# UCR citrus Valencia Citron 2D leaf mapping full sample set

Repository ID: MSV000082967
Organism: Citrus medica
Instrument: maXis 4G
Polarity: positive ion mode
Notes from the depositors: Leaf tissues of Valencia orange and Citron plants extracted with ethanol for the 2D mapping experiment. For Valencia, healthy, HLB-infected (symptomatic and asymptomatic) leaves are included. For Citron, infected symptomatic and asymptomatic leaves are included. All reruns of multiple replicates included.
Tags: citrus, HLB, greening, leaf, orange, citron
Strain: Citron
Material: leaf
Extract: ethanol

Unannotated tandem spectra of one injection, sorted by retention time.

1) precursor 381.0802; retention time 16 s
381.080:999 379.135:162 116.072:55 219.026:25 160.075:16 293.073:15 264.069:13 287.096:13 189.005:12 203.060:12

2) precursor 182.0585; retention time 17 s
182.057:999 159.966:163 123.042:69 134.995:59 171.062:59 125.017:58 148.004:58 168.996:58 170.061:58 119.027:56

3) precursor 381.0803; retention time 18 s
381.080:999 116.071:406 233.030:64 176.012:42 379.154:42 117.075:40 142.038:38 171.064:38 175.044:38 148.063:36

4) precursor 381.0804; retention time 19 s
381.085:999 116.072:234 379.065:146 206.064:93 143.027:80 201.013:80 292.035:76 233.033:74 186.968:70 158.022:68

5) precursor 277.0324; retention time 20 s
277.036:999 130.048:139 136.064:131 258.052:121 116.071:109 220.045:109 268.110:109 205.007:103 149.053:97 148.060:95

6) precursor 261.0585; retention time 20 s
261.057:999 243.046:186 171.022:119 178.019:119 215.078:96 127.037:80 132.018:80 125.043:77 193.039:74 219.030:74

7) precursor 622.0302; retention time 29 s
622.029:999 539.999:166 291.938:141 128.996:109 216.902:106 373.789:106 290.920:102 252.000:96 477.917:93 558.016:93

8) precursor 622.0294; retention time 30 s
622.025:999 266.937:126 349.034:118 187.028:103 478.000:98 276.998:89 222.027:86 286.971:83 372.954:80 232.925:77

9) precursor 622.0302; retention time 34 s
622.031:999 540.006:302 189.942:160 327.954:133 247.901:107 225.965:102 289.936:98 333.850:98 207.981:89 274.141:84

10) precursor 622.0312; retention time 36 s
622.027:999 476.001:130 79.022:116 389.991:101 414.976:97 329.952:93 270.942:89 134.044:86 234.865:86 269.942:86

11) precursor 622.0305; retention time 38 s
622.028:999 334.935:139 160.075:112 509.073:106 219.036:103 239.934:103 477.001:87 144.979:75 246.929:75 475.992:75

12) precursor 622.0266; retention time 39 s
622.030:999 211.996:219 245.935:209 165.897:190 540.992:171 290.073:162 147.037:147 540.032:138 175.080:133 558.027:128

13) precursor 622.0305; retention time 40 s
622.033:999 287.954:140 127.996:136 539.976:125 182.964:118 474.016:118 540.010:114 327.966:107 188.969:92 223.939:88

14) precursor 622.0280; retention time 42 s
622.029:999 288.956:169 191.970:156 247.935:151 393.980:147 455.983:147 287.107:130 617.069:121 206.955:112 287.955:108

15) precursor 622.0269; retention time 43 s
622.030:999 393.972:117 165.951:104 176.984:88 186.955:88 227.937:85 422.462:80 291.999:75 512.020:75 497.000:72

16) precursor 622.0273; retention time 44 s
622.021:999 540.014:306 267.936:210 245.938:176 419.236:138 332.887:122 306.060:115 332.030:115 246.914:103 310.910:103

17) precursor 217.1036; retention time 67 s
217.106:999 114.042:156 174.955:152 162.016:125 160.950:122 190.048:118 105.033:110 159.032:110 185.047:110 172.942:103

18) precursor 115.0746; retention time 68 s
115.075:999 97.065:586

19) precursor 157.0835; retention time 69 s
157.084:999 106.990:153 89.013:110 114.962:90 132.976:53

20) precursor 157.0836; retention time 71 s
157.085:999 139.101:87 112.076:63 128.954:63 106.992:57 97.030:54 78.995:36

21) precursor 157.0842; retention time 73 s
157.083:999 132.956:72 144.039:69 136.023:63 122.059:56 131.949:54 139.109:52 146.952:50 136.039:48 138.090:46

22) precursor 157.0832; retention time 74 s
157.082:999 132.956:194 106.994:149 133.975:134 128.953:130 95.085:116 97.009:104 138.052:89 116.975:82 129.996:82

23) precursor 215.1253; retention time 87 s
215.126:999 192.049:113 193.054:88 189.046:85 166.054:79 105.022:76 163.005:71 124.082:65 187.110:62 121.065:51

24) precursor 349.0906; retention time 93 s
349.089:999 127.037:402 121.050:143 276.994:143 252.083:139 145.034:134 86.094:130 243.138:125 145.048:120 305.991:106

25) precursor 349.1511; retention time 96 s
127.039:999 103.037:476 163.059:293 74.952:246 271.081:238 246.145:230 311.687:222 253.041:214 177.048:198 115.074:190

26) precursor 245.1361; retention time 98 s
245.138:999 86.096:184 103.047:127 235.051:123 217.054:115 141.999:111 170.088:90 133.019:86 205.972:65 211.988:65

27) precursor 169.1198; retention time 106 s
169.120:999 118.033:121 134.057:117 151.066:93 132.954:89 89.063:85 147.048:85 153.087:85 151.083:77 151.009:44

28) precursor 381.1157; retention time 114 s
381.121:999 147.045:172 215.016:114 254.031:114 235.030:88 122.066:85 254.937:85 368.993:81 85.026:78 160.977:72

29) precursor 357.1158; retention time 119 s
357.114:999 147.044:600 175.074:100 355.122:95 211.110:92 242.106:83 113.059:74 151.033:74 243.060:74 107.072:71

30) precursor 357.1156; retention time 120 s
357.117:999 147.046:291 313.122:231 148.044:167 185.115:78 215.121:76 147.021:71 163.076:69 306.102:66 289.058:64

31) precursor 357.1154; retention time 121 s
357.117:999 147.045:201 347.101:145 119.044:127 177.108:72 231.114:68 305.109:66 313.117:66 339.147:64 83.049:60

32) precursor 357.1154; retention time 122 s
357.115:999 147.043:524 313.123:67 355.180:63 341.229:56 197.112:51 85.027:44 148.044:38 297.021:37 311.031:36

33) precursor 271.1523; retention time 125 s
271.152:999 175.148:66 156.988:64 160.020:56 215.077:40 102.968:36 230.980:36

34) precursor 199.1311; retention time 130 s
199.130:999 107.084:308 123.083:137 137.132:74 181.115:55 142.098:53 123.114:42

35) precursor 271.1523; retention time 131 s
271.152:999 247.084:192 267.018:121 109.101:95 229.073:89 201.054:75 269.144:69 128.041:55 166.057:55 183.066:55

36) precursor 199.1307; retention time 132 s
199.131:999 123.080:166 160.996:102 157.037:96 139.042:93 121.099:86 183.139:80 141.053:77 127.070:73 111.081:70

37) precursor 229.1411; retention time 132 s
229.142:999 219.096:104 152.070:52 168.081:49 129.024:44 156.979:44 167.103:44 188.092:42 135.945:37 173.045:32

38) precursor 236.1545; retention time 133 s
173.101:999 236.153:217 164.094:183 201.079:153 145.066:122 206.052:110 119.051:107 131.002:107 136.067:98 219.078:89

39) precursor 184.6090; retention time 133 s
173.101:999 145.071:172 98.973:88 167.111:86 109.102:80 147.072:70 164.098:63 99.045:61 154.075:61 182.120:55

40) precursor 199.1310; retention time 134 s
199.128:999 159.067:171 119.055:144 165.126:126 152.115:117 137.096:112 168.969:112 195.053:108 131.003:99 121.094:85

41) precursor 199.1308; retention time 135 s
199.129:999 144.115:145 128.060:137 167.962:133 141.088:129 186.086:124 134.996:95 153.954:95 155.968:87 127.075:83

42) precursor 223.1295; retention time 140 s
223.132:999 207.161:193 167.031:78 207.055:73 212.154:68 175.134:55 133.085:53 117.090:50 130.953:50 124.987:48

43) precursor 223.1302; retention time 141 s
223.133:999 139.056:198 117.093:141 193.014:128 162.059:114 207.166:114 169.037:106 90.063:97 123.080:92 145.099:75

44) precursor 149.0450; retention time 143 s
149.046:999 133.011:397 115.003:134 121.027:82 135.012:79 134.017:73 131.005:70 105.961:55

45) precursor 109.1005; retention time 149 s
109.100:999 96.007:371 86.006:62 98.971:46

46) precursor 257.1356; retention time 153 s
257.135:999 168.060:134 194.150:93 106.076:85 150.988:85 93.062:73 174.970:65 226.889:57

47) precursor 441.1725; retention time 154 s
441.177:999 289.054:595 318.074:149 209.018:139 195.060:130 91.056:121 137.057:121 135.115:116 109.100:112 316.102:107

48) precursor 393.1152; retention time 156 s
393.115:999 349.130:201 166.090:66 271.098:66 391.087:60 323.039:54 329.054:52 350.121:50 361.021:48 87.037:46

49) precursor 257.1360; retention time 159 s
257.136:999 215.028:92 172.980:90 173.100:73 146.992:64 164.047:64 239.138:59 191.109:57 209.984:54 209.045:52

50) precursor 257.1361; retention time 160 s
257.136:999 255.126:182 215.030:115 215.009:109 252.770:102 121.099:99 153.076:96 235.094:86 206.088:77 223.136:73

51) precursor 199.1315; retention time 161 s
199.131:999 148.047:105 193.049:102 181.125:68 194.109:57 128.938:52 172.002:52 167.031:49 158.006:47 174.018:44

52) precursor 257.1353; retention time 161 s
257.134:999 197.119:138 211.170:138 123.038:121 139.072:109 211.135:100 211.018:92 233.038:92 251.912:88 147.048:84

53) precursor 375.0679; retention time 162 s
375.070:999 229.032:603 147.037:222 169.025:215 230.027:162 199.131:132 201.040:117 88.958:113 211.018:109 137.025:98

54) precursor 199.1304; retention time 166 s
199.131:999 181.123:165 123.080:102 138.063:88 178.022:71 137.099:69 97.066:66 135.116:63 107.046:58 183.138:58

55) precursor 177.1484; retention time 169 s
145.030:999 146.032:547 157.127:262 101.096:238 167.047:182 177.147:182 146.963:174 98.976:159 100.077:159 117.034:119

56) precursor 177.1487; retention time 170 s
145.025:999 117.039:397 117.098:220 118.096:206 163.036:167 165.049:167 145.979:147 131.036:132 101.096:127 154.076:122

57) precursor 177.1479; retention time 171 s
145.028:999 117.033:388 149.058:259 101.097:175 127.052:112 146.033:105 134.100:84 161.090:84 150.062:70 109.064:49

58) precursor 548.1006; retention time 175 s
147.045:999 119.048:251 375.068:156 189.003:151 239.024:149 385.063:123 91.057:110 148.042:105 201.003:105 189.023:100

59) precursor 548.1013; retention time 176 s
147.044:999 257.035:195 287.043:192 207.017:153 337.060:117 362.092:114 106.044:107 119.050:107 353.177:103 238.077:100

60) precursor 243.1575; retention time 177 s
243.157:999 76.037:71 207.010:48 149.063:42 159.972:30 218.976:26 147.046:25 95.049:20 183.102:20

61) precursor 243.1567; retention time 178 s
243.156:999 241.103:92 209.120:49 209.022:42 223.084:42 165.088:34 149.134:26

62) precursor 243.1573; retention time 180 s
243.157:999 167.970:52 146.994:41 165.125:39 234.018:36 241.091:34 228.202:25

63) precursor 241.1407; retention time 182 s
241.141:999 177.055:34 117.089:33 167.074:31 191.005:29 170.996:24 177.024:22 195.063:22 221.120:22 143.096:21

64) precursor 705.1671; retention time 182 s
147.044:999 148.048:245 143.036:140 317.064:90 213.089:88 477.143:72 375.080:62 119.040:58 284.045:58 97.022:53

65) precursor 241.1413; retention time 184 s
241.141:999 185.013:140 181.164:126 108.061:94 145.017:75 155.062:71 239.096:71 239.144:71 165.088:68 223.169:65

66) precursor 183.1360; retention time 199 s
183.136:999 159.970:179 141.954:68 85.944:66 119.002:60 99.043:47 165.131:47 113.966:42 143.035:37

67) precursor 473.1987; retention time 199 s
473.201:999 471.235:206 109.099:102 453.215:102 249.126:89 253.121:73 127.074:71 133.103:69 181.052:67 199.073:67

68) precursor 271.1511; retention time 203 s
271.154:999 107.031:122 82.070:90 205.028:82 165.124:75 260.973:75 107.086:68 199.098:64 207.077:64 269.169:64

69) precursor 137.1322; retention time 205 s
137.134:999 95.081:379 81.071:320 127.002:76

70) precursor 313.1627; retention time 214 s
313.162:999 311.186:74 311.144:67 213.074:64 113.058:61 269.175:61 290.064:41 265.250:28

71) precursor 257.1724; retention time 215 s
257.173:999 247.122:144 245.086:127 214.984:90 161.134:80 164.070:67 177.020:57

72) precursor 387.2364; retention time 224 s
387.239:999 385.211:36 242.035:33 213.022:27 175.137:23 267.018:22 189.097:22 384.897:19 252.186:18 123.047:17

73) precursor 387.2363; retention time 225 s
387.237:999 189.100:41 149.130:36 330.210:36 319.072:33 258.043:28 209.020:22 243.143:22 313.093:21 161.093:19

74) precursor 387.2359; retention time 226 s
387.236:999 293.087:49 123.117:45 356.177:45 385.201:42 193.055:39 84.049:34 187.002:34 295.158:34 315.109:33

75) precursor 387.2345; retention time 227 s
387.238:999 385.212:117 208.074:114 190.126:76 368.266:76 99.082:73 133.083:70 188.975:70 201.161:70 219.012:67

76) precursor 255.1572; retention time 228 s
255.158:999 121.063:44 90.087:32 201.164:31 229.946:31

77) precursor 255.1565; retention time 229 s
255.156:999 121.090:82 183.049:79 96.997:70 252.910:70 195.036:68 233.083:48 237.021:34

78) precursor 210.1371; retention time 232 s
210.139:999 115.111:423 129.025:371 133.069:359 167.054:320 207.094:301 149.046:282 192.162:282 131.008:250 181.116:243

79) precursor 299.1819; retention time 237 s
299.183:999 218.073:52 297.210:47 98.980:45 234.027:42 176.947:39 295.094:34 168.105:32 189.093:28 273.059:20

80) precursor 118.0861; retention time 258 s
118.086:999 111.972:146

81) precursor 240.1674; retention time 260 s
240.167:999 86.975:440 128.936:345 235.977:333 147.034:297 165.128:297 179.136:286 223.209:274 135.116:262 136.921:262

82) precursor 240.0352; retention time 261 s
240.036:999 180.899:812 181.060:812 168.111:687 174.987:687 218.081:687 122.105:656 202.919:656 195.017:531 236.790:468

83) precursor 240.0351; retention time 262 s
146.927:999 152.120:908 190.051:757 197.993:757 200.968:575

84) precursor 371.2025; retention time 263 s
371.206:999 284.197:105 369.225:88 194.088:82 257.103:79 219.078:67 221.102:67 347.114:64 258.978:53 128.935:47

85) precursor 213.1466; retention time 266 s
213.148:999 194.110:93 184.021:83 191.011:83 136.118:67 153.064:67 138.091:64 166.074:64 201.064:64 119.032:62

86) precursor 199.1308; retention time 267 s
81.031:999 139.073:325 199.133:234 188.052:180 176.972:157 160.052:138 175.032:126 176.032:119 84.960:115 101.962:115

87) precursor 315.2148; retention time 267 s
315.217:999 149.059:166 161.003:103 241.019:100 231.049:95 214.846:76 136.123:62 141.053:62 135.109:60 189.974:57

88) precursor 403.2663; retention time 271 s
403.270:999 401.255:116 177.059:58 179.118:53 337.336:47 229.034:44 295.018:42 324.959:42 306.874:35 318.069:31

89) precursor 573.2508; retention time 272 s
573.249:999 452.057:94 95.085:83 147.039:69 80.054:67 329.147:61 502.239:55 413.187:50 485.196:50 555.003:50

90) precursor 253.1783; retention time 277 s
253.175:999 251.128:191 165.092:142 242.117:120 233.054:111 189.928:89 206.035:89 137.055:80 170.932:75 211.013:75

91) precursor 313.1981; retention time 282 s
313.199:999 311.181:22 148.977:15 288.981:14 149.060:13 272.089:13 280.981:13 212.103:12 247.053:12 309.061:11

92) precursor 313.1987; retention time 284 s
313.199:999 135.115:106 174.902:86 81.072:80 215.097:75 137.097:69 145.086:63 311.176:57 149.065:52 268.147:52

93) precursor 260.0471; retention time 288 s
195.033:999 225.044:855 260.051:736 224.065:476 227.022:410 227.043:304 186.024:209 226.042:205 158.027:192 191.001:181

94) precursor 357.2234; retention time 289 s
357.226:999 147.047:156 281.939:94 228.022:91 261.027:81 316.043:81 318.917:81 335.001:69 355.094:66 224.996:62

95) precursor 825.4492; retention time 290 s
825.451:999 781.448:670 782.462:483 722.441:359 739.434:168 556.411:150 153.053:146 510.165:142 751.131:135 560.386:131

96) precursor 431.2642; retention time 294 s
431.259:999 405.205:105 249.104:83 333.223:70 296.161:67 429.287:67 429.334:65 115.075:62 285.084:62 184.093:54

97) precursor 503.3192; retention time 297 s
503.320:999 501.307:180 175.133:84 188.035:81 226.871:73 172.986:68 452.551:66 295.147:46 465.253:44 115.959:42

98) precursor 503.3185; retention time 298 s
503.318:999 501.295:122 178.063:25 85.029:24 498.509:24 385.908:22 471.181:22 467.974:22 483.347:21 301.195:20

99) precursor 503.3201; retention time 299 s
503.318:999 501.296:50 498.362:31 418.802:20 432.123:20 395.055:19 323.369:18 420.102:18 455.074:18 168.983:18

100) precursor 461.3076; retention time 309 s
461.308:999 459.303:143 455.182:35 267.193:30 446.120:30 399.284:29 404.377:29 432.687:29 439.352:29 325.258:28
